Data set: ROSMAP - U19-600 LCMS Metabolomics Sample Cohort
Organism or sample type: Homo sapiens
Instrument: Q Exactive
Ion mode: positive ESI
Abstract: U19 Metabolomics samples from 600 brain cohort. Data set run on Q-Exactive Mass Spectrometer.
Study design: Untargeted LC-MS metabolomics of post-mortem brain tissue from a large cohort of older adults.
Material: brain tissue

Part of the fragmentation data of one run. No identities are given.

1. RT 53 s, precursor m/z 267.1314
#mass	abundance
74.8971	3.3
75.8844	3.9
120.0808	5.3
215.1320	3.8
267.1312	100.0

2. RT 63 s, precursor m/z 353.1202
#mass	abundance
50.9791	4.2
51.9497	3.7
74.0970	5.0
83.0189	5.2
85.8981	4.4
91.8880	5.7
99.0642	5.0
120.0809	11.7
138.9776	5.1
173.1666	5.5
183.0630	5.5
200.8656	5.8
232.9862	5.9
233.7493	4.9
353.1205	100.0

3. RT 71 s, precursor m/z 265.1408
#mass	abundance
52.9237	5.2
72.9272	7.2
79.0663	7.0
149.0031	8.1
256.9412	7.1
265.1408	100.0

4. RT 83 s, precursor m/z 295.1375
#mass	abundance
55.0518	2.2
60.0484	1.8
78.9923	2.4
86.0969	56.3
90.9770	3.9
128.8463	2.3
136.0757	3.8
182.0806	5.1
191.0429	2.5
192.0990	14.6
221.1492	3.1
232.9228	2.7
234.1505	2.6
235.1050	100.0
236.1089	12.6
250.9317	2.9
268.1174	2.6
289.2159	2.8
295.1374	78.7

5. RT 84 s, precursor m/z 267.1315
#mass	abundance
53.0371	3.0
60.8997	3.4
73.0247	3.6
110.0717	7.4
189.8469	4.8
200.9631	3.9
207.0992	5.9
216.1602	4.4
218.9973	3.8
220.9048	4.3
225.7986	4.2
245.0110	8.1
253.2411	3.8
267.1315	100.0

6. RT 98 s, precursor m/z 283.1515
#mass	abundance
59.0428	3.9
64.0940	4.2
65.8967	3.8
68.0438	4.3
81.0705	6.6
105.8549	4.2
118.1287	5.4
126.9880	4.7
164.9204	13.0
168.9249	4.1
265.1407	7.7
274.2379	4.3
283.1512	100.0

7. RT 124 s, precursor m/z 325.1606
#mass	abundance
52.0600	4.5
87.0059	5.0
120.0337	6.1
164.9299	9.3
258.2901	6.7
260.9526	7.4
265.1407	29.1
280.1653	23.2
307.1523	13.7
309.1664	8.1
325.1605	100.0

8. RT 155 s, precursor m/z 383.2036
#mass	abundance
56.8908	3.5
59.9866	3.7
63.0844	4.3
91.8878	10.8
99.0443	6.8
103.1274	4.1
107.0860	4.0
109.0650	5.1
120.0807	5.8
140.9287	4.1
212.1209	4.8
229.8316	4.7
239.1256	6.5
267.0841	5.1
335.2233	4.9
340.7836	5.2
352.1267	4.5
355.8688	4.8
365.1939	7.3
367.2065	5.9
383.2036	100.0

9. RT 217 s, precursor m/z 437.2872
#mass	abundance
64.0206	4.3
65.8947	3.6
80.0827	3.7
106.8473	3.9
135.0808	4.2
149.0960	4.3
153.0906	4.3
217.0811	4.4
317.0614	4.8
369.6862	4.8
382.2046	4.9
419.2771	7.4
437.2866	100.0

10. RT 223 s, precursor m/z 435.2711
#mass	abundance
69.0705	4.1
69.9998	3.8
70.0969	3.8
74.0970	4.9
79.0544	4.7
81.0701	5.4
91.8880	7.8
93.0700	5.8
114.0664	12.5
133.1006	5.2
175.1252	4.8
176.0563	4.9
184.9881	5.3
273.8762	4.5
275.9085	4.8
314.7781	5.2
435.2714	100.0

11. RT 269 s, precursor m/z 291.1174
#mass	abundance
62.9824	24.7
67.0548	6.9
71.0862	15.7
81.0704	13.9
83.0861	8.2
85.0652	7.6
90.9772	11.8
93.0704	10.4
95.0860	13.3
97.0656	8.1
97.1017	8.4
107.0860	12.1
117.0700	6.9
121.1014	8.3
133.1011	9.0
135.0803	7.9
141.8480	7.0
145.1012	8.6
151.1116	22.4
164.9297	7.4
165.9900	7.7
177.1274	13.8
217.0444	15.9
219.0933	8.2
235.9122	8.8
257.7868	7.6
275.2002	16.9
291.1172	100.0

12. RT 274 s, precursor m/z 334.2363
#mass	abundance
67.0549	3.7
70.9055	2.0
76.9109	2.1
80.9484	4.0
81.0280	2.1
81.0704	2.6
83.8835	2.0
88.0615	2.1
90.9769	3.1
95.0858	3.1
107.0860	2.3
109.1013	7.1
154.8129	2.3
155.1065	7.9
173.1172	6.6
194.1149	4.5
235.2587	2.3
280.2649	2.3
334.2348	100.0

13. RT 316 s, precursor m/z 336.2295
#mass	abundance
80.0340	2.8
80.9483	7.0
81.0190	7.8
87.9754	2.7
90.9772	5.1
91.8878	3.7
117.8583	2.5
142.0895	2.7
150.0889	3.4
171.1572	2.8
186.8373	2.9
194.1149	7.7
220.1306	100.0
221.1339	14.7
234.1460	31.0
252.9070	2.9
318.2398	5.1

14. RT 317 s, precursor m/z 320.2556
#mass	abundance
95.0862	1.2
113.9772	1.3
118.0949	1.1
143.8608	1.2
200.7973	1.4
214.1608	1.2
267.3139	1.2
320.2558	100.0

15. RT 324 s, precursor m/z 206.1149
#mass	abundance
56.0771	1.3
56.8974	1.4
58.9359	1.1
60.9052	1.5
63.0134	1.5
73.0654	6.3
79.8778	1.5
80.9484	4.8
84.9602	100.0
102.9707	11.5
115.9641	4.5
116.0530	2.9
120.9810	4.2
124.0869	2.6
125.9863	23.8
143.9967	28.7
162.0073	2.5
165.1133	3.1
166.0976	2.5
179.0853	2.6
189.1644	1.8
206.1146	8.6

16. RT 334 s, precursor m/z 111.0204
#mass	abundance
56.9656	3.9
60.0451	2.1
69.0454	1.7
70.0658	2.2
72.9378	4.4
77.9993	9.6
79.0185	2.7
79.9973	1.3
87.0045	100.0
88.0047	52.5
89.0024	28.6
90.9481	3.4
91.8885	2.0
96.0097	9.5
97.0099	27.4
98.0076	12.1
100.0116	1.3
107.0127	1.1

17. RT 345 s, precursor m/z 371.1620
#mass	abundance
73.0475	26.0
74.0970	6.3
90.9771	74.8
91.0579	45.4
189.8713	6.9
192.7946	6.5
212.9147	6.8
231.8514	6.9
236.9063	9.7
254.7989	8.6
285.0092	22.1
355.0709	9.1
357.0668	7.8
371.1621	100.0

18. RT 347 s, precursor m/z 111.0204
#mass	abundance
55.9351	1.1
56.9656	2.2
57.9356	1.0
60.0451	2.6
69.0454	1.3
70.0658	1.9
72.9377	4.1
77.9993	11.4
78.9995	2.2
83.0609	1.0
87.0045	100.0
88.0047	64.9
89.0024	23.7
90.9481	2.4
91.8867	2.1
91.8898	1.5
96.0097	8.7
97.0099	30.9
98.0076	16.5
100.0115	1.0
106.0151	2.3
108.9585	1.3

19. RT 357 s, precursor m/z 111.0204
#mass	abundance
60.0452	1.0
70.0658	2.2
72.9377	5.4
77.9993	12.5
78.9995	1.3
87.0045	100.0
88.0047	80.1
89.0024	36.5
90.9481	4.1
91.8880	1.3
96.0097	10.4
97.0099	33.8
98.0076	17.0
98.9618	1.4
106.0151	1.3
107.0130	1.0

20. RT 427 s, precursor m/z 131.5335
#mass	abundance
62.9298	1.3
72.0814	1.7
78.9995	3.2
79.9971	1.4
87.0044	2.7
88.0047	100.0
88.0761	2.2
89.0024	43.8
90.0013	1.2
97.0099	48.9
98.0076	19.8
100.0142	3.0
101.0119	1.2
106.0150	3.3
107.0127	1.1
109.0194	1.1
111.0205	2.2
113.9639	1.3
115.9642	39.0
116.9680	1.0
116.9720	4.3
117.9596	16.3
118.9675	1.6

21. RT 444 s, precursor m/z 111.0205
#mass	abundance
54.0444	2.5
56.0555	2.8
69.0453	8.0
70.0657	28.9
71.0610	5.0
83.0610	4.6
87.0046	4.0
88.0047	100.0
89.0024	48.2
92.9052	2.8
95.0608	3.4
97.0099	56.1
98.0077	18.6

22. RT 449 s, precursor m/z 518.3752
#mass	abundance
50.0320	2.6
51.0344	2.5
57.0706	5.8
81.9505	3.5
81.9675	3.1
151.9074	3.5
159.9507	3.2
249.0673	9.7
305.1298	39.5
306.1331	8.6
323.8248	4.1
341.2382	4.4
361.1921	100.0
362.1958	26.9
417.2552	37.7
418.2584	12.9
473.3170	27.5
474.3200	11.7

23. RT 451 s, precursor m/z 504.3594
#mass	abundance
53.9111	5.4
63.0247	5.8
81.0460	6.2
95.9936	6.9
105.0903	6.8
223.2178	7.2
235.0513	35.4
291.1137	37.8
347.1766	100.0
348.1809	27.8
403.2399	21.1
404.2446	11.4
459.3028	16.2
472.9444	7.8

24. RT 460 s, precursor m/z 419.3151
#mass	abundance
57.0707	39.0
58.0740	7.2
71.0862	87.1
72.0897	10.7
85.1016	50.5
91.8879	16.6
149.0233	100.0
194.1424	5.5
284.9641	5.6
299.0691	6.9

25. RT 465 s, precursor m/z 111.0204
#mass	abundance
69.0453	13.7
70.0657	48.2
71.0610	11.2
88.0047	100.0
89.0025	45.9
91.8882	18.7
95.0608	6.8
97.0099	47.6
98.0077	17.7

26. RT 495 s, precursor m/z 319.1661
#mass	abundance
54.0563	1.4
88.9095	1.5
90.9771	8.8
105.8971	1.5
165.8318	2.0
180.0741	1.9
182.8945	2.3
184.8888	22.9
213.1134	2.3
252.8756	3.5
280.0668	2.1
319.1662	100.0

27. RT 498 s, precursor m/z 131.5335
#mass	abundance
78.9994	4.6
79.9971	2.1
87.0045	2.5
88.0047	100.0
89.0023	45.5
90.0011	1.2
97.0098	23.5
98.0075	10.5
98.9616	1.6
100.0141	4.2
101.0117	1.1
111.0204	2.1
113.9638	2.0
115.9641	38.0
116.9720	4.0
117.9596	16.4
118.9673	1.9

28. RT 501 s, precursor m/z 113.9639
#mass	abundance
62.0245	7.4
71.0297	100.0
72.0285	16.2
72.0814	3.9
72.9377	4.7
74.0970	2.2
80.0349	16.9
81.0337	2.0
82.0143	3.5
83.0377	2.3
90.0012	14.5
90.9481	1.4
91.0011	9.7
92.0000	1.3
99.0064	7.5
100.0062	2.6
100.0247	5.8
101.0255	1.0

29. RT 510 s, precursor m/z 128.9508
#mass	abundance
72.9376	1.4
77.0017	1.6
77.9993	13.2
84.0449	3.7
85.0074	1.4
86.0069	6.9
87.0045	100.0
88.9531	1.9
96.0097	9.5
97.0080	2.7
111.9686	4.5
112.9670	1.6
113.9639	68.1
